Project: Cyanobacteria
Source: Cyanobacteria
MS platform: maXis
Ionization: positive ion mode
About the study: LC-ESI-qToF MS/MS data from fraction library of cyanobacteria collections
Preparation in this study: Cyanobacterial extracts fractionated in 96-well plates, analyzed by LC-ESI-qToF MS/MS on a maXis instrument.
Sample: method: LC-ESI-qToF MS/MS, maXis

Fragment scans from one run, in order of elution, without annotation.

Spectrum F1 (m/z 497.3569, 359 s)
97.081 : 81
135.079 : 78
153.041 : 59
178.058 : 59
181.970 : 82
182.128 : 60
187.161 : 60
203.140 : 74
205.122 : 60
242.288 : 112
259.106 : 67
263.216 : 60
270.863 : 76
323.038 : 67
432.219 : 71
463.137 : 60
477.132 : 74
477.326 : 78
494.567 : 112
495.256 : 68
495.347 : 105
497.358 : 999

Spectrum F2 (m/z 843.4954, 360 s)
160.035 : 101
182.115 : 105
189.094 : 99
341.205 : 119
350.268 : 95
359.204 : 99
366.274 : 97
396.176 : 107
475.802 : 95
507.274 : 122
508.351 : 101
678.567 : 97
685.879 : 124
686.386 : 245
686.901 : 101
696.871 : 268
697.382 : 258
698.386 : 152
730.402 : 111
775.926 : 105
777.474 : 101
843.496 : 999

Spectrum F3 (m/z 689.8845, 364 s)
134.092 : 96
256.191 : 108
257.194 : 44
616.851 : 57
617.364 : 33
618.354 : 39
624.852 : 32
625.868 : 36
637.508 : 34
649.956 : 31
673.062 : 31
685.888 : 418
686.248 : 30
686.388 : 999
686.893 : 428
687.393 : 269
687.895 : 56
688.274 : 33
689.884 : 91

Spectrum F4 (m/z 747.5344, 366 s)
134.099 : 60
163.114 : 60
223.111 : 56
294.169 : 52
352.229 : 116
353.241 : 69
385.189 : 55
412.185 : 59
437.298 : 55
547.276 : 53
680.914 : 94
681.914 : 55
682.436 : 52
693.868 : 65
694.884 : 55
713.133 : 77
728.877 : 88
743.439 : 55
743.508 : 70
745.425 : 80
745.524 : 122
747.535 : 999

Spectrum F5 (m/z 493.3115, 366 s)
118.076 : 62
138.130 : 59
140.068 : 114
152.071 : 73
162.949 : 75
178.132 : 85
206.121 : 62
228.952 : 70
288.924 : 63
301.143 : 73
318.191 : 77
330.203 : 68
352.231 : 303
353.228 : 180
380.690 : 62
395.111 : 62
421.192 : 61
434.481 : 86
474.238 : 82
489.814 : 83
491.293 : 486
493.313 : 999

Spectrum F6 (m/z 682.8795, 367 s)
134.097 : 33
224.156 : 35
254.174 : 96
256.190 : 250
257.191 : 62
291.168 : 50
488.280 : 42
523.806 : 37
553.336 : 35
573.281 : 34
573.788 : 40
610.358 : 74
610.858 : 100
616.352 : 85
616.852 : 101
617.364 : 178
617.862 : 63
618.360 : 34
667.492 : 37
680.414 : 36
680.879 : 41
682.879 : 999

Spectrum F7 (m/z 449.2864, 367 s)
97.015 : 31
97.103 : 36
148.112 : 33
156.080 : 41
171.062 : 32
188.061 : 33
201.159 : 43
217.178 : 35
226.974 : 46
261.167 : 34
264.908 : 34
272.237 : 190
273.240 : 60
286.211 : 32
329.209 : 31
382.257 : 38
383.363 : 38
402.201 : 33
413.332 : 31
432.293 : 31
447.312 : 262
449.289 : 999

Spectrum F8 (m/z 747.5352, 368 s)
229.190 : 64
249.165 : 68
281.179 : 69
352.225 : 115
353.247 : 112
484.749 : 68
494.712 : 101
598.308 : 72
613.225 : 73
672.350 : 68
680.912 : 103
681.417 : 85
681.910 : 91
694.373 : 120
704.866 : 125
705.367 : 83
713.893 : 68
716.925 : 69
744.501 : 117
745.494 : 135
745.527 : 160
747.535 : 999

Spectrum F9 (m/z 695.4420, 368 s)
112.119 : 53
133.105 : 64
134.099 : 55
166.127 : 52
213.097 : 56
224.167 : 75
256.191 : 506
257.189 : 75
308.199 : 80
384.181 : 57
407.264 : 58
439.724 : 53
559.353 : 89
679.937 : 58
683.382 : 120
691.523 : 64
691.891 : 153
692.384 : 162
692.895 : 999
693.398 : 747
693.897 : 431
695.446 : 57

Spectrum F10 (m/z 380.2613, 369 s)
121.066 : 81
143.078 : 137
166.071 : 170
179.143 : 81
180.109 : 87
180.135 : 81
270.159 : 94
271.155 : 159
295.187 : 92
296.714 : 91
300.224 : 81
317.176 : 83
352.220 : 155
352.252 : 83
362.271 : 98
364.250 : 91
364.748 : 94
365.169 : 83
373.250 : 342
377.706 : 91
378.197 : 89
380.259 : 999

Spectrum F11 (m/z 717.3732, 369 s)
249.172 : 113
370.181 : 115
496.790 : 124
567.338 : 128
567.829 : 145
682.881 : 258
685.752 : 132
685.887 : 999
686.385 : 793
686.889 : 490
693.872 : 544
694.373 : 577
695.880 : 275
696.880 : 791
697.382 : 641
697.885 : 444
700.449 : 134
705.922 : 199
713.913 : 240
714.418 : 180
714.923 : 292
715.418 : 128

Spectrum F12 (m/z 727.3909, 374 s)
259.239 : 106
618.501 : 136
635.500 : 119
689.532 : 141
690.382 : 145
690.547 : 176
690.881 : 106
692.892 : 577
693.401 : 999
693.906 : 300
694.396 : 182
700.876 : 128
701.370 : 294
701.879 : 150
703.392 : 120
703.887 : 462
704.388 : 275
704.888 : 130
707.550 : 182
724.873 : 161
725.554 : 321
727.386 : 203

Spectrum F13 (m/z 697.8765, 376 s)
134.095 : 46
139.121 : 39
172.137 : 45
256.191 : 141
257.203 : 37
352.230 : 55
372.690 : 36
404.198 : 53
489.242 : 42
503.274 : 61
507.799 : 38
554.331 : 41
688.391 : 39
689.372 : 39
693.405 : 110
693.896 : 999
694.401 : 989
694.900 : 385
695.397 : 145
695.757 : 41
695.891 : 37
697.870 : 332

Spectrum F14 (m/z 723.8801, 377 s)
599.471 : 40
618.496 : 51
671.537 : 40
689.527 : 46
689.899 : 38
690.388 : 48
692.384 : 68
692.892 : 999
693.396 : 368
693.897 : 197
694.401 : 44
699.877 : 37
700.879 : 391
701.377 : 244
701.883 : 78
702.875 : 38
703.886 : 230
704.389 : 258
704.888 : 155
705.384 : 55
707.545 : 71
723.887 : 91

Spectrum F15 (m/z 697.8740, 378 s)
162.094 : 34
171.137 : 38
256.190 : 119
257.189 : 32
329.191 : 33
384.194 : 40
487.755 : 38
492.243 : 44
503.774 : 58
504.275 : 41
589.234 : 35
640.355 : 37
661.094 : 35
689.886 : 37
693.393 : 133
693.523 : 32
693.900 : 999
694.400 : 748
694.898 : 257
695.399 : 104
695.888 : 50
697.873 : 211

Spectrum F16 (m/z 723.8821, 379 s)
211.151 : 68
553.338 : 59
617.489 : 57
635.507 : 57
636.508 : 58
689.538 : 71
690.395 : 77
690.536 : 64
691.877 : 65
692.896 : 999
693.397 : 684
693.899 : 310
694.399 : 125
700.878 : 443
701.380 : 371
701.886 : 260
703.887 : 361
704.386 : 349
704.889 : 182
707.548 : 98
708.559 : 71
723.889 : 161

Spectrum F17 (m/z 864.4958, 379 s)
365.204 : 206
371.164 : 241
372.162 : 175
373.174 : 110
689.887 : 640
690.403 : 444
690.891 : 228
692.387 : 143
692.895 : 889
693.396 : 999
693.893 : 381
694.372 : 126
700.877 : 472
701.380 : 269
703.890 : 382
704.385 : 371
704.887 : 113
705.391 : 141
860.990 : 254
861.478 : 169
861.522 : 128
864.492 : 323

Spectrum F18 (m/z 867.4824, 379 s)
161.132 : 111
365.205 : 176
371.160 : 341
689.871 : 123
690.398 : 164
690.883 : 182
691.385 : 145
692.891 : 999
693.398 : 834
693.902 : 424
694.400 : 143
703.876 : 391
704.390 : 674
704.888 : 139
705.400 : 274
705.652 : 113
708.856 : 117
792.026 : 111
864.493 : 182
865.358 : 109
865.494 : 161
867.491 : 309

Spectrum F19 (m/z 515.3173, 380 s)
105.066 : 76
126.059 : 68
139.107 : 62
152.981 : 62
156.082 : 62
177.039 : 62
181.806 : 62
217.043 : 61
217.169 : 62
259.070 : 58
261.144 : 62
317.095 : 62
334.211 : 58
343.141 : 59
361.206 : 76
369.683 : 63
380.294 : 68
416.686 : 59
436.246 : 69
437.797 : 59
513.605 : 71
515.317 : 999

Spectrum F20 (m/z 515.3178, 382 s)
105.072 : 64
137.095 : 74
147.118 : 82
157.060 : 69
159.112 : 72
166.071 : 79
177.034 : 62
214.138 : 72
215.109 : 69
223.042 : 64
239.176 : 87
248.076 : 61
256.195 : 82
304.672 : 79
334.211 : 77
353.235 : 67
383.144 : 69
396.156 : 67
469.265 : 69
505.809 : 105
512.307 : 62
515.319 : 999

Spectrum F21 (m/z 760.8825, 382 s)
692.894 : 999
693.403 : 751
693.897 : 340
694.400 : 251
700.875 : 186
701.374 : 275
701.870 : 119
703.885 : 350
704.386 : 166
704.880 : 139
711.859 : 136
712.385 : 163
714.876 : 186
715.395 : 194
726.902 : 178
727.386 : 277
727.907 : 142
734.873 : 206
735.370 : 374
735.872 : 184
737.876 : 141
738.388 : 137

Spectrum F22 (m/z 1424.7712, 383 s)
151.119 : 72
337.183 : 108
693.408 : 68
789.194 : 75
792.441 : 70
1344.839 : 77
1362.806 : 955
1363.798 : 314
1364.799 : 196
1378.749 : 349
1379.782 : 332
1380.779 : 136
1381.803 : 143
1383.424 : 72
1383.751 : 94
1384.783 : 999
1385.786 : 545
1386.674 : 70
1386.794 : 152
1420.768 : 89
1421.770 : 87
1424.782 : 234

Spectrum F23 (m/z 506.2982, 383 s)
123.041 : 120
158.095 : 99
182.153 : 101
210.109 : 110
217.178 : 92
256.265 : 88
268.112 : 96
296.136 : 171
309.237 : 88
344.208 : 92
352.227 : 94
368.280 : 92
392.863 : 107
404.271 : 88
411.143 : 105
423.241 : 94
449.236 : 99
464.933 : 147
481.590 : 88
491.296 : 92
503.343 : 127
506.301 : 999

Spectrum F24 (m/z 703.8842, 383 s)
171.137 : 187
172.145 : 159
256.194 : 135
257.193 : 147
271.210 : 161
353.232 : 139
633.481 : 151
634.489 : 131
636.859 : 137
669.516 : 159
670.507 : 245
682.890 : 424
683.885 : 189
686.528 : 159
687.516 : 374
688.520 : 310
693.372 : 175
699.874 : 201
700.391 : 237
700.879 : 657
701.387 : 999
701.883 : 420

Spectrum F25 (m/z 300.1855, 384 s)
101.043 : 65
129.069 : 62
142.069 : 64
161.137 : 79
175.146 : 74
177.119 : 65
197.131 : 81
220.112 : 82
227.147 : 71
244.121 : 64
246.121 : 68
248.140 : 155
249.147 : 203
258.120 : 69
258.161 : 78
262.145 : 94
267.109 : 67
277.182 : 201
278.161 : 65
285.700 : 72
292.178 : 64
300.185 : 999

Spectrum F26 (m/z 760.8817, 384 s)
338.178 : 138
689.885 : 180
692.899 : 999
693.396 : 808
693.896 : 465
700.876 : 164
701.380 : 147
703.371 : 166
703.884 : 360
704.384 : 276
708.882 : 142
711.870 : 138
712.370 : 127
712.874 : 140
713.348 : 120
714.868 : 116
715.893 : 158
726.878 : 226
734.868 : 215
735.426 : 178
738.381 : 212
738.880 : 123

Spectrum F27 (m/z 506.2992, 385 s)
91.067 : 37
93.097 : 39
254.084 : 41
270.136 : 37
288.134 : 39
296.138 : 164
298.135 : 45
307.137 : 51
324.132 : 75
329.191 : 40
353.240 : 43
369.233 : 47
399.236 : 37
399.702 : 40
409.252 : 46
435.153 : 37
456.326 : 41
456.369 : 40
494.774 : 54
503.368 : 58
503.788 : 39
506.300 : 999

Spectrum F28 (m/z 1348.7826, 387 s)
256.189 : 328
257.194 : 324
345.202 : 121
421.277 : 189
422.287 : 202
423.288 : 281
492.315 : 236
493.319 : 266
494.327 : 243
495.327 : 126
560.356 : 143
681.899 : 273
682.400 : 200
687.405 : 145
784.487 : 155
785.491 : 271
868.535 : 132
1213.747 : 162
1214.763 : 381
1343.807 : 153
1346.850 : 124
1348.792 : 999

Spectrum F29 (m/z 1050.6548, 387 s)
128.956 : 97
208.115 : 91
256.194 : 167
362.695 : 95
424.269 : 91
440.246 : 89
450.309 : 115
492.314 : 129
493.314 : 111
531.296 : 105
680.863 : 185
683.736 : 113
689.885 : 906
690.390 : 999
690.896 : 379
691.389 : 268
692.903 : 173
697.882 : 97
772.399 : 133
942.755 : 103
1047.642 : 185
1048.648 : 125

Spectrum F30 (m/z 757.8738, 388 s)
692.895 : 999
693.399 : 813
693.896 : 343
694.395 : 165
700.879 : 237
701.382 : 215
703.887 : 523
704.386 : 212
704.890 : 199
705.875 : 139
708.862 : 208
711.870 : 436
712.370 : 288
712.867 : 197
713.377 : 135
731.861 : 135
733.376 : 135
734.867 : 299
735.375 : 232
735.880 : 165
737.890 : 256
738.893 : 126

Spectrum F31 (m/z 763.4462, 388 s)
256.199 : 91
616.833 : 78
692.896 : 999
693.396 : 664
693.896 : 345
694.409 : 106
703.885 : 278
704.394 : 228
704.902 : 82
716.128 : 89
718.873 : 101
719.349 : 97
719.840 : 88
726.894 : 78
729.420 : 78
736.376 : 85
737.874 : 99
738.383 : 219
738.884 : 97
739.393 : 121
761.512 : 95
763.438 : 92

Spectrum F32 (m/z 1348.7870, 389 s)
256.190 : 283
257.192 : 145
258.200 : 130
423.284 : 192
492.317 : 216
494.320 : 196
495.324 : 145
560.363 : 130
681.897 : 161
682.401 : 314
683.401 : 159
683.885 : 171
689.886 : 143
690.401 : 228
783.476 : 177
784.497 : 139
869.549 : 153
1213.744 : 281
1214.757 : 230
1215.766 : 149
1343.839 : 230
1348.788 : 999

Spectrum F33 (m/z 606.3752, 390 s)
115.086 : 91
130.084 : 111
134.107 : 110
240.101 : 73
242.215 : 80
256.189 : 745
257.198 : 123
333.200 : 258
334.202 : 91
351.212 : 88
389.260 : 105
406.723 : 125
414.213 : 184
543.288 : 88
545.396 : 74
547.339 : 88
547.396 : 999
548.399 : 251
565.408 : 192
590.371 : 114
590.863 : 110
604.386 : 94

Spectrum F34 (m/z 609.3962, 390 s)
134.097 : 33
257.190 : 30
257.216 : 24
266.187 : 27
333.202 : 80
334.208 : 41
351.206 : 33
352.217 : 34
389.260 : 77
390.267 : 32
391.074 : 25
407.274 : 46
414.216 : 41
416.203 : 29
503.677 : 25
527.867 : 29
547.396 : 513
548.400 : 181
549.403 : 74
565.405 : 136
566.411 : 66
609.395 : 999

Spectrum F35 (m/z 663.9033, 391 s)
110.018 : 86
130.090 : 201
139.115 : 127
171.139 : 246
253.137 : 112
256.190 : 999
257.192 : 200
261.147 : 90
274.211 : 83
308.194 : 141
324.231 : 89
332.194 : 89
342.198 : 86
352.226 : 145
492.316 : 93
560.334 : 83
583.851 : 93
596.377 : 112
599.361 : 124
599.867 : 96
609.405 : 86
639.380 : 109

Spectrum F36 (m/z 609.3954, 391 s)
115.087 : 8
130.084 : 8
134.096 : 19
219.108 : 8
256.193 : 9
305.208 : 15
333.204 : 59
334.209 : 22
351.213 : 19
389.263 : 20
390.265 : 14
406.716 : 15
407.225 : 17
407.278 : 12
414.215 : 20
416.207 : 15
547.396 : 197
548.399 : 72
549.400 : 17
565.408 : 64
566.406 : 20
609.397 : 999

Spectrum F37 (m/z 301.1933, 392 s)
149.136 : 35
175.134 : 30
220.112 : 244
221.114 : 66
227.143 : 64
228.160 : 38
233.160 : 39
248.143 : 160
249.147 : 237
250.156 : 55
277.182 : 29
278.191 : 81
278.698 : 30
279.193 : 40
280.756 : 30
281.193 : 30
281.279 : 29
286.241 : 29
292.185 : 53
298.267 : 49
299.276 : 64
301.194 : 999

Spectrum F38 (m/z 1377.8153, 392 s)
134.099 : 86
256.192 : 107
387.164 : 92
489.797 : 74
493.358 : 84
573.284 : 82
579.410 : 72
683.390 : 78
683.895 : 117
690.351 : 70
693.403 : 70
698.907 : 86
706.388 : 101
710.929 : 93
711.311 : 107
764.322 : 72
782.510 : 82
984.539 : 97
1351.475 : 78
1374.877 : 88
1375.796 : 92
1377.816 : 999

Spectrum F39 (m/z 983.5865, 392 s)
139.114 : 112
352.236 : 158
427.280 : 92
445.288 : 97
517.678 : 101
609.396 : 572
610.398 : 387
611.404 : 108
612.402 : 99
688.877 : 93
689.781 : 99
689.890 : 847
689.968 : 93
690.390 : 999
690.898 : 211
691.401 : 464
691.893 : 174
693.399 : 170
693.907 : 200
936.380 : 101
953.560 : 90
981.526 : 95

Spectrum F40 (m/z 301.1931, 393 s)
198.128 : 20
199.146 : 32
207.101 : 23
220.112 : 261
221.119 : 48
222.140 : 17
227.145 : 94
229.151 : 26
248.143 : 177
249.151 : 218
250.150 : 68
258.273 : 17
263.242 : 17
277.182 : 24
278.191 : 49
280.926 : 17
291.174 : 35
292.689 : 25
298.280 : 21
299.189 : 21
299.275 : 41
301.194 : 999

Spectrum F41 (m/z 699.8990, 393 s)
139.115 : 87
171.139 : 172
216.101 : 158
256.192 : 230
257.196 : 120
404.692 : 89
410.705 : 90
419.213 : 101
446.730 : 71
460.732 : 88
461.232 : 83
491.768 : 73
497.282 : 67
521.253 : 85
577.323 : 88
618.866 : 69
689.369 : 78
696.893 : 188
697.392 : 425
697.875 : 781
698.380 : 543
699.906 : 999

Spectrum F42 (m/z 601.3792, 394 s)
149.119 : 53
172.114 : 53
215.925 : 53
220.106 : 53
243.906 : 50
244.114 : 56
248.144 : 50
249.150 : 74
260.135 : 60
287.171 : 53
309.220 : 66
316.204 : 999
317.208 : 247
346.153 : 65
352.232 : 104
353.232 : 58
405.304 : 54
468.270 : 59
533.833 : 68
599.369 : 67
599.383 : 81
601.380 : 521

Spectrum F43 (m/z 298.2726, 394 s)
61.942 : 65
108.845 : 82
126.986 : 68
141.057 : 57
141.074 : 65
204.063 : 65
207.111 : 68
208.118 : 78
220.111 : 999
221.126 : 152
227.147 : 85
238.140 : 62
248.143 : 376
249.149 : 484
255.152 : 65
260.190 : 58
277.182 : 115
278.220 : 74
281.245 : 61
291.111 : 68
292.182 : 61
298.272 : 114

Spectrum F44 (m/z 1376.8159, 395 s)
258.206 : 36
329.180 : 29
492.324 : 31
585.284 : 31
618.366 : 28
690.419 : 40
699.859 : 31
749.532 : 29
772.272 : 26
782.471 : 26
797.615 : 28
867.966 : 26
976.461 : 29
1050.527 : 26
1080.169 : 33
1213.752 : 28
1226.719 : 30
1236.589 : 29
1363.097 : 26
1374.390 : 29
1374.792 : 53
1376.816 : 999

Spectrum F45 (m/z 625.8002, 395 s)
96.002 : 75
131.094 : 75
257.197 : 117
272.168 : 91
303.236 : 80
324.148 : 107
328.152 : 90
336.153 : 155
344.654 : 340
345.155 : 385
410.187 : 310
410.688 : 213
411.200 : 98
411.696 : 85
439.736 : 81
457.509 : 78
616.797 : 205
617.297 : 152
617.799 : 166
618.299 : 174
623.927 : 88
625.801 : 999

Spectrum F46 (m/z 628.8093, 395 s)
333.146 : 150
336.155 : 249
344.653 : 714
345.153 : 305
352.223 : 173
372.241 : 147
405.148 : 147
410.190 : 524
410.690 : 402
488.727 : 150
495.341 : 170
603.253 : 147
616.793 : 264
617.787 : 191
618.798 : 252
619.303 : 214
620.292 : 211
625.798 : 605
626.302 : 928
626.805 : 999
627.301 : 587
628.806 : 656

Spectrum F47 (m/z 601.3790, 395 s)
147.080 : 57
150.083 : 56
153.036 : 61
204.111 : 56
221.115 : 65
229.139 : 57
236.144 : 96
248.142 : 126
272.140 : 61
309.223 : 58
316.204 : 999
317.207 : 555
318.184 : 61
332.224 : 55
353.231 : 101
414.212 : 75
426.223 : 56
494.340 : 53
559.458 : 68
575.332 : 70
599.367 : 113
601.383 : 685

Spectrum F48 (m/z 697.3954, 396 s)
139.112 : 32
256.190 : 68
692.895 : 58
693.399 : 937
693.900 : 999
694.401 : 318
694.901 : 128
695.390 : 35
697.395 : 140

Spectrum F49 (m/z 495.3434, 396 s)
120.085 : 67
135.112 : 59
151.053 : 71
169.088 : 63
173.129 : 67
184.113 : 161
185.119 : 92
220.943 : 63
226.968 : 76
312.103 : 64
313.285 : 127
325.191 : 76
345.139 : 60
352.232 : 117
441.487 : 81
477.584 : 62
477.887 : 68
477.921 : 68
479.308 : 76
480.294 : 62
493.315 : 66
495.344 : 999

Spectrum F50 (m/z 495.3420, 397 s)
142.066 : 149
154.066 : 126
155.070 : 145
156.082 : 118
168.078 : 151
169.095 : 164
183.068 : 199
184.112 : 759
185.113 : 120
212.108 : 205
221.156 : 112
323.213 : 116
351.174 : 116
352.230 : 147
411.240 : 108
468.554 : 122
477.924 : 108
478.903 : 112
492.408 : 164
493.211 : 124
493.287 : 180
495.344 : 999

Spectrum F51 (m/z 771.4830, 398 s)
109.100 : 69
117.070 : 65
143.088 : 70
145.100 : 63
267.141 : 94
318.919 : 72
357.193 : 73
376.264 : 82
469.826 : 67
473.912 : 65
575.832 : 65
598.669 : 93
622.322 : 69
683.470 : 70
686.387 : 65
693.904 : 77
699.901 : 66
700.400 : 125
700.897 : 103
710.394 : 72
751.496 : 69
771.486 : 999

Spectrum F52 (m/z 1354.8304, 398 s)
256.187 : 278
308.198 : 190
421.281 : 460
492.314 : 559
493.321 : 359
639.381 : 296
653.396 : 190
656.401 : 253
657.404 : 149
689.893 : 170
782.473 : 218
796.489 : 240
797.497 : 263
1211.740 : 999
1212.734 : 334
1225.747 : 180
1226.762 : 223
1349.781 : 566
1350.773 : 296
1351.786 : 362
1352.802 : 162
1354.845 : 200

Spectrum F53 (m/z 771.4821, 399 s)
134.103 : 74
180.095 : 199
195.111 : 77
291.196 : 87
301.139 : 74
305.089 : 74
315.173 : 74
334.226 : 94
353.232 : 74
461.284 : 86
506.302 : 75
523.787 : 82
566.385 : 115
674.410 : 96
684.289 : 81
699.898 : 115
700.408 : 189
710.890 : 75
734.406 : 86
750.900 : 91
768.450 : 77
771.483 : 999

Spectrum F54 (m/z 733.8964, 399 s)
115.133 : 114
254.170 : 147
256.188 : 278
517.085 : 127
664.092 : 127
693.901 : 130
697.387 : 158
699.900 : 723
700.405 : 999
700.902 : 598
701.412 : 395
707.873 : 324
708.394 : 457
708.879 : 147
709.372 : 145
709.894 : 147
710.902 : 440
711.393 : 339
711.900 : 242
722.957 : 125
730.419 : 125
732.370 : 166

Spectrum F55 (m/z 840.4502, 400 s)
159.874 : 17
161.094 : 17
313.148 : 18
380.263 : 18
394.203 : 20
451.255 : 20
484.262 : 37
507.158 : 18
522.291 : 29
528.676 : 18
581.423 : 22
582.431 : 17
619.391 : 17
706.388 : 17
711.395 : 21
726.376 : 28
764.668 : 18
766.987 : 18
781.714 : 19
837.489 : 22
838.489 : 24
840.450 : 999

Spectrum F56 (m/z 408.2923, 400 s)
98.977 : 38
109.100 : 45
122.868 : 28
131.046 : 29
142.052 : 32
147.118 : 56
154.069 : 29
203.187 : 32
229.157 : 32
230.052 : 28
237.164 : 59
255.173 : 70
264.124 : 34
301.250 : 31
307.172 : 32
316.291 : 32
328.267 : 27
352.226 : 46
362.253 : 31
380.266 : 105
381.260 : 54
408.292 : 999

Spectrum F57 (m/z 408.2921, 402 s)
101.042 : 28
107.085 : 27
125.096 : 22
130.082 : 22
137.133 : 23
139.046 : 25
143.083 : 22
147.089 : 28
147.118 : 41
151.116 : 21
153.127 : 22
207.145 : 25
255.174 : 146
256.181 : 30
294.087 : 23
299.153 : 23
352.232 : 27
380.260 : 47
381.264 : 22
399.300 : 28
405.240 : 22
408.292 : 999

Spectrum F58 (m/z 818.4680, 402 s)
97.064 : 72
114.132 : 55
134.096 : 140
215.133 : 57
235.172 : 66
245.116 : 363
291.171 : 82
292.176 : 75
315.124 : 82
315.167 : 68
330.204 : 141
358.199 : 603
359.205 : 155
386.160 : 70
457.264 : 180
458.267 : 81
468.234 : 58
500.368 : 56
689.391 : 999
690.392 : 353
691.388 : 69
747.506 : 59

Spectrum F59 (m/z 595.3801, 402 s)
138.090 : 60
196.152 : 61
211.100 : 62
255.085 : 50
286.231 : 54
314.191 : 90
331.169 : 72
352.230 : 372
364.286 : 89
368.170 : 52
374.202 : 53
398.255 : 56
438.285 : 52
445.238 : 56
466.299 : 54
469.226 : 53
509.290 : 111
527.428 : 66
559.400 : 52
570.295 : 53
577.376 : 52
595.380 : 999

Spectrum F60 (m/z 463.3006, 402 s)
131.083 : 95
135.080 : 80
138.125 : 80
175.069 : 92
196.972 : 80
225.119 : 112
241.178 : 79
248.130 : 90
264.128 : 77
277.215 : 84
290.127 : 90
294.189 : 79
300.687 : 99
324.746 : 86
335.224 : 88
361.135 : 77
440.212 : 84
445.309 : 79
453.236 : 82
460.229 : 80
461.310 : 127
463.301 : 999
